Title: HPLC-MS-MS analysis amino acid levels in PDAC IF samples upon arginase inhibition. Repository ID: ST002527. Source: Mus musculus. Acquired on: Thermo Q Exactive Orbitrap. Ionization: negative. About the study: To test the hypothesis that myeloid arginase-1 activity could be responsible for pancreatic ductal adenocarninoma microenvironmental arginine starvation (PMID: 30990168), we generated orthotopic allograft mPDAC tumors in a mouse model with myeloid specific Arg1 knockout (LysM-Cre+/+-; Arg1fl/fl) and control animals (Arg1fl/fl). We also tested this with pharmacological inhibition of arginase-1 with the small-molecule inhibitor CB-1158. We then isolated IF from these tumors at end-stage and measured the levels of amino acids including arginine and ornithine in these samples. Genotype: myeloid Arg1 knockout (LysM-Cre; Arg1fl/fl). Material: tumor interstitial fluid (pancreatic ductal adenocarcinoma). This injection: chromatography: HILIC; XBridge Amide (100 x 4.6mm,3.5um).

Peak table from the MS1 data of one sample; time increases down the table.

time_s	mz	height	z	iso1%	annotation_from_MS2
324	60.0171	3.8e6	-	-
324	281.0435	3.2e6	1	9
324	351.2182	2.9e6	1	20
324	61.0180	2.4e6	-	-
324	187.1341	2.4e6	1	9
324	202.0511	1.6e6	1	10
324	175.0250	1.6e6	1	5
324	303.0724	1.3e6	1	12
324	115.0038	9.5e5	1	4
324	188.9517	8.4e5	-	-
327	60.0172	3.5e6	-	-
330	133.9919	1.8e6	1	4
331	135.0123	1.6e7	1	4
331	285.1821	1.9e6	1	13
331	309.0287	1.5e6	1	10
332	261.1375	4.5e6	1	11
332	65.0145	3.7e6	-	-
332	60.0171	3.6e6	-	-
334	116.0718	1.0e6	-	-	C5H10NO2-
335	130.0874	1.7e6	-	-
338	115.0401	8.2e6	1	5
338	254.9817	9.0e5	1	6
340	149.0609	3.1e6	1	9
340	289.0566	1.9e6	1	10
340	242.1762	9.1e5	1	14
341	374.2221	2.0e6	1	18
343	135.0453	4.1e6	1	8
343	60.0171	3.3e6	-	-
344	125.0357	4.6e6	1	5
344	188.0719	1.7e6	1	11
347	61.0180	2.3e6	-	-
350	159.1027	1.2e6	1	8
351	65.0145	3.4e6	-	-
351	130.0874	1.7e6	-	-
354	89.0248	4.0e6	-	-
355	60.0171	3.4e6	-	-
355	116.0717	1.1e6	-	-	C5H10NO2-
357	487.3058	6.8e6	1	24
361	141.0170	1.3e7	-	-
361	60.0171	3.7e6	-	-
361	61.0180	2.4e6	-	-
361	80.9171	1.5e6	-	-
361	78.9191	1.4e6	-	-
363	241.0830	8.3e5	1	11
364	78.9191	4.4e6	-	-
364	121.0295	2.7e6	1	7
364	277.0597	1.8e6	1	10
367	321.0094	1.4e6	1	10
370	78.9191	8.6e6	-	-
370	89.0247	4.7e6	-	-
371	111.0200	7.2e7	1	5
371	80.9171	1.0e7	-	-
373	78.9191	9.6e6	-	-
373	252.9354	8.8e6	1	6
373	89.0247	6.1e6	-	-
374	131.0714	1.0e6	1	6
376	270.9458	9.3e5	1	5
377	134.8947	1.8e6	-	-
378	465.1663	1.7e7	1	17
378	155.0019	1.4e6	-	-
378	116.0717	1.1e6	-	-	C5H10NO2-
378	261.0438	1.1e6	1	12
380	130.0874	1.9e6	-	-
380	306.9936	1.6e6	1	10
380	206.0823	1.2e6	1	10
380	202.1086	1.0e6	1	8
381	129.0194	3.3e6	-	-
381	163.0184	1.0e6	1	5
381	227.0673	8.1e5	1	9
383	263.0439	3.2e6	1	8
386	87.0090	1.6e6	-	-
388	111.0200	4.5e6	-	-
388	291.0721	1.9e6	1	11
390	117.0558	1.6e7	1	5
390	172.0981	1.8e6	1	7
390	131.0714	1.7e6	1	6
391	178.0511	6.6e6	1	8
391	130.0874	2.1e6	-	-
391	61.9882	1.9e6	-	-
393	87.0090	4.6e7	1	3
393	99.0087	4.2e6	-	-
393	119.0350	3.8e6	-	-
393	85.0299	1.5e6	-	-
394	261.0251	1.5e7	1	10
394	128.0354	1.4e6	-	-	C5H6NO3-
394	133.0506	1.3e6	1	6
396	208.9859	3.3e7	1	7
396	142.9986	2.3e7	1	5
396	279.0358	1.1e7	1	9
396	89.0246	1.0e7	-	-
396	191.0198	3.9e6	1	6
396	278.0517	1.7e6	1	7
397	173.0092	2.1e7	1	6
397	99.0087	7.6e6	1	4
397	226.0125	6.4e6	1	7
397	111.0088	4.3e6	1	5
397	60.0171	3.9e6	-	-
397	116.0717	1.2e6	-	-	C5H10NO2-
398	112.9880	2.3e6	1	4
398	71.0139	1.3e6	1	3
398	365.0366	8.2e5	1	13
400	129.0194	8.8e6	1	5
400	190.0358	2.6e6	1	6
400	347.0259	1.7e6	1	12
407	141.0170	1.4e7	-	-
407	156.9909	1.1e7	1	4
407	155.0018	1.2e6	-	-
408	89.0247	1.1e7	-	-
410	166.0180	2.6e6	-	-
410	112.0516	1.2e6	1	5
411	135.0313	6.3e7	1	4
411	136.0346	3.4e6	-	-
411	243.0621	1.2e6	1	9
411	128.0354	1.2e6	-	-	C5H6NO3-
411	136.0284	8.1e5	1	4
412	103.0400	2.6e6	1	3
414	134.8948	3.9e6	-	-
415	226.9964	7.2e7	1	7
415	89.0246	1.1e7	-	-
415	279.0389	2.5e6	1	9
415	171.0081	1.9e6	1	5
415	136.8917	1.1e6	-	-
417	92.9280	2.2e6	-	-
417	110.8990	1.6e6	-	-
417	145.0143	1.4e6	1	5
417	116.9725	8.6e5	-	-
423	124.9914	1.2e6	-	-
426	89.0247	2.1e7	-	-
427	70.9461	9.7e5	-	-
430	117.0194	3.4e6	1	4
430	145.0507	3.3e6	1	5
430	61.9882	2.7e6	-	-
430	133.0521	2.1e6	-	-
430	124.9915	1.4e6	-	-
430	94.9905	9.7e5	-	-
432	132.0125	2.8e7	1	4
432	128.0354	1.5e7	1	6
432	157.0367	1.3e7	1	4
432	208.9347	2.9e6	-	-
432	167.9892	2.3e6	-	-
432	187.0470	1.5e6	-	-
432	136.0196	1.4e6	-	-
432	94.9250	1.3e6	-	-
432	210.9316	1.1e6	-	-
432	185.0223	1.1e6	-	-
432	189.0340	1.0e6	-	-
433	267.0734	4.2e7	1	10
433	226.9964	3.3e7	1	6
433	303.0502	3.3e7	1	10
433	191.0198	8.1e6	1	6
433	129.0194	7.5e6	1	5
433	208.9858	6.6e6	1	7
433	173.0092	5.4e6	1	6
433	147.0300	4.7e6	1	5
433	300.0395	4.3e6	1	7
433	298.9897	3.6e6	-	-
433	87.0091	2.8e6	1	3
433	99.0086	2.4e6	-	-
433	108.9019	2.2e6	-	-
433	226.0124	2.0e6	1	7
433	130.0873	1.4e6	-	-
433	111.0087	1.3e6	-	-
433	129.0557	1.3e6	-	-
433	145.0143	1.3e6	-	-
433	75.0089	1.1e6	-	-
433	209.0303	1.0e6	-	-
435	151.0262	6.0e7	1	5
435	221.0122	1.6e7	1	5
435	293.0334	2.9e6	-	-
435	134.8947	2.5e6	-	-
436	89.0017	2.6e6	-	-
436	141.0169	2.6e6	-	-
436	203.0826	2.5e6	1	11
436	190.0721	1.7e6	-	-
436	206.0458	1.4e6	1	14
436	156.9909	1.4e6	-	-
436	201.0576	1.4e6	-	-
437	90.0277	3.3e7	1	1
437	103.0399	2.3e7	1	4
437	218.1033	1.9e7	1	9
437	186.0456	1.5e7	1	7
437	174.0990	1.2e7	-	-
437	164.0718	8.0e6	1	9
437	254.0800	6.5e6	1	11
437	89.0467	3.1e6	1	6
437	171.0275	1.8e6	-	-
437	89.0198	1.5e6	-	-
437	88.9359	1.5e6	-	-
437	187.0022	1.2e6	-	-
437	283.2642	9.6e5	-	-
439	125.0011	9.3e6	1	3
439	89.0271	8.2e6	-	-
439	89.0214	7.9e6	-	-
439	130.0510	3.1e6	1	4	C5H8NO3-
439	89.0208	3.0e6	-	-
439	146.9830	2.0e6	-	-
439	162.9570	1.9e6	-	-
439	89.0525	1.2e6	-	-
439	197.8080	8.3e5	-	-
440	187.0420	6.3e7	1	6
440	179.0562	5.5e6	1	7
440	201.0383	3.1e6	1	7
440	217.0119	2.4e6	1	10
440	71.0139	1.1e6	-	-
442	89.0246	1.2e9	1	4
443	115.0207	1.1e6	-	-
444	89.0246	1.2e9	-	-
444	199.0379	1.0e7	1	5
444	241.0846	2.4e6	1	9
444	253.0928	1.7e6	1	10
444	157.0118	1.1e6	-	-
444	80.9752	8.2e5	-	-
446	209.0666	2.8e6	1	9
446	223.0823	2.4e6	1	9
447	160.0615	1.7e6	1	7
447	91.0037	1.5e6	-	-
449	112.9856	9.2e5	-	-
452	130.0873	2.7e7	1	6
453	137.1045	2.8e7	-	-
453	142.9752	2.0e6	1	3
453	61.9882	1.1e6	-	-
453	136.1012	8.7e5	-	-
454	127.0013	4.2e6	1	3
454	116.0353	1.7e6	1	5
454	142.0509	1.2e6	1	6
456	75.0089	3.1e6	-	-
457	131.0350	5.2e6	1	5
457	256.0593	2.7e6	1	8
457	258.0748	1.9e6	1	9
458	154.0576	2.2e7	1	0
458	148.0438	1.5e7	1	5
458	129.0194	2.6e6	-	-
458	187.0379	1.5e6	1	5
458	155.0017	9.5e5	-	-
458	153.0543	8.9e5	-	-
460	89.0246	2.0e8	-	-
460	87.0454	9.4e5	-	-
461	75.0089	1.2e7	1	2
461	151.0612	2.1e6	1	5
463	176.0929	1.2e6	1	7
464	146.0459	9.5e6	1	6
466	302.0518	1.7e6	1	11
467	128.0353	6.3e7	1	6
467	320.0625	1.9e6	1	13
468	141.0170	1.5e7	1	4
468	156.9909	7.9e6	-	-
468	134.0492	1.5e6	-	-
468	187.0725	1.2e6	1	9
468	222.1346	1.1e6	1	11
470	190.0939	1.1e7	-	-
470	180.0667	7.2e6	-	-
470	129.0193	2.9e6	-	-
470	187.0976	1.2e6	1	8
470	146.0822	1.2e6	1	8
471	105.0192	9.9e5	-	-
473	122.0856	2.4e7	1	0
473	125.0052	1.3e6	-	-
474	116.0717	4.4e7	1	5
474	79.9573	1.8e6	-	-
474	197.0316	1.1e6	1	7
474	167.0211	1.0e6	-	-
476	105.0193	4.8e6	1	3
476	60.0171	2.0e6	-	-
476	286.9779	1.1e6	-	-
477	124.0074	3.7e8	1	0
477	249.0220	2.6e7	1	4
477	125.0106	8.3e6	-	-
477	125.0068	2.4e6	-	-
477	125.0043	1.1e6	-	-
477	287.0521	9.0e5	1	11
480	89.0247	9.9e7	1	4
480	124.0026	2.2e6	-	-
480	165.0194	1.6e6	1	11
480	316.0346	9.1e5	1	7
480	123.7193	8.2e5	3	29
482	135.0300	3.0e7	1	4
482	300.0395	2.6e6	1	8
484	89.0247	1.0e8	-	-
484	131.0349	3.9e6	-	-
484	103.0400	3.0e6	-	-
484	311.0620	2.1e6	1	10
484	327.0571	1.6e6	1	8
485	175.0249	1.1e8	1	7
485	114.0561	2.8e7	1	5
485	120.0699	1.0e7	-	-
485	226.9964	7.7e6	1	7
485	173.0093	2.6e6	1	6
485	351.0572	1.9e6	1	14
485	208.9859	1.8e6	1	6
485	99.0087	1.7e6	-	-
485	142.9986	1.6e6	1	4
485	367.0522	1.0e6	1	14
487	85.0299	7.9e6	-	-
487	181.0718	5.4e6	1	6
487	245.0431	4.2e6	1	7
487	217.0482	1.3e6	-	-
487	111.0088	1.2e6	1	4
487	233.0302	9.5e5	-	-
487	73.0296	8.6e5	-	-
488	304.0709	2.5e6	1	9
488	321.0465	1.4e6	1	13
490	131.0350	6.4e6	1	5
491	125.0179	5.1e6	1	4
492	179.0562	1.0e8	1	7
492	129.0194	7.4e7	1	5
492	215.0329	5.9e7	1	6
492	239.0772	2.5e7	1	8
492	161.0456	2.3e7	1	5
492	85.0299	1.6e7	1	4
492	167.0212	1.4e7	1	5
492	113.0245	1.3e7	1	4
492	71.0139	1.0e7	1	3
492	143.0350	9.5e6	1	6
492	191.0198	9.2e6	1	6
492	269.0877	4.3e6	1	9
492	87.0090	4.1e6	1	3
492	225.0616	3.3e6	1	9
492	149.0456	2.5e6	1	6
492	228.0812	2.4e6	1	9
492	367.1057	1.6e6	1	13
492	309.0828	1.4e6	1	23
492	359.1199	1.0e6	1	19
492	408.1450	8.9e5	1	16
494	101.0243	1.9e7	1	4
494	119.0350	1.7e7	1	4
494	315.0415	1.6e6	1	10
494	145.0143	1.6e6	1	6
495	89.0247	8.4e7	1	0
495	295.0672	3.2e6	1	13
495	165.0405	2.8e6	1	5
497	115.0037	6.1e6	1	4
498	89.0247	9.6e7	-	-
498	318.0767	7.8e6	1	11
498	73.0296	7.7e6	-	-
498	188.0566	2.3e6	1	9
498	308.0988	1.2e6	1	12
498	297.0828	9.3e5	1	13
500	195.0510	9.9e7	1	7
500	130.0874	4.9e6	-	-
500	60.0171	3.4e6	-	-
500	61.0180	2.0e6	-	-
500	117.0147	8.8e5	-	-
500	375.1149	8.2e5	1	13
501	88.0407	4.3e6	-	-
501	155.0018	1.8e6	1	3
501	65.0145	1.1e6	1	4
501	117.0228	8.2e5	1	7
502	103.0036	1.2e6	-	-
502	117.0151	1.0e6	-	-
504	90.0280	1.8e6	-	-
505	117.0193	1.3e8	1	5
505	73.0296	9.4e6	1	3
505	99.0087	2.1e6	1	4
507	88.0406	4.8e7	-	-
507	174.0409	1.3e7	1	5
507	108.0125	2.9e6	1	2
507	220.1190	2.0e6	1	9
507	103.0400	1.9e6	-	-
508	147.0300	3.1e7	1	5
508	130.0511	4.4e6	1	5	C5H8NO3-
508	146.0823	9.7e5	1	8
510	177.0405	1.4e6	1	8
511	88.0407	7.8e7	1	3
511	130.0622	2.2e7	1	4
511	92.0476	7.0e6	-	-
514	387.1653	2.3e6	1	14
514	112.0516	1.9e6	-	-
515	89.0247	6.2e7	-	-
515	123.0615	1.4e7	-	-
515	103.0400	1.5e6	-	-
517	118.0510	2.3e7	1	4
517	306.0766	7.4e6	1	10
517	74.0249	5.4e6	-	-
517	133.0088	1.6e6	-	-
517	375.1541	8.3e5	1	15
518	316.1168	3.2e7	1	10
518	173.0092	1.7e7	1	6
518	242.0798	6.2e6	1	8
518	292.0722	1.6e6	1	9
518	302.1011	1.5e6	1	10
518	111.0088	1.1e6	1	9
520	133.0143	2.7e8	1	5
520	85.0299	2.4e6	-	-
520	71.0139	1.9e6	-	-
520	146.0399	1.3e6	-	-
520	324.0937	1.1e6	1	14
521	115.0037	1.4e7	1	4
521	403.1491	8.8e6	1	13
521	77.0287	2.2e6	-	-
521	283.2642	1.5e6	-	-
522	146.0459	1.9e8	1	7	C5H8NO4-
522	74.0248	3.1e7	1	3
522	128.0354	2.8e7	1	3
522	152.0597	1.1e7	-	-
522	112.0516	2.7e6	1	5
524	74.0249	3.5e7	1	2
524	102.0560	3.5e6	1	4
524	117.0194	3.0e6	-	-
524	255.2329	1.2e6	-	-
524	133.0553	8.3e5	-	-
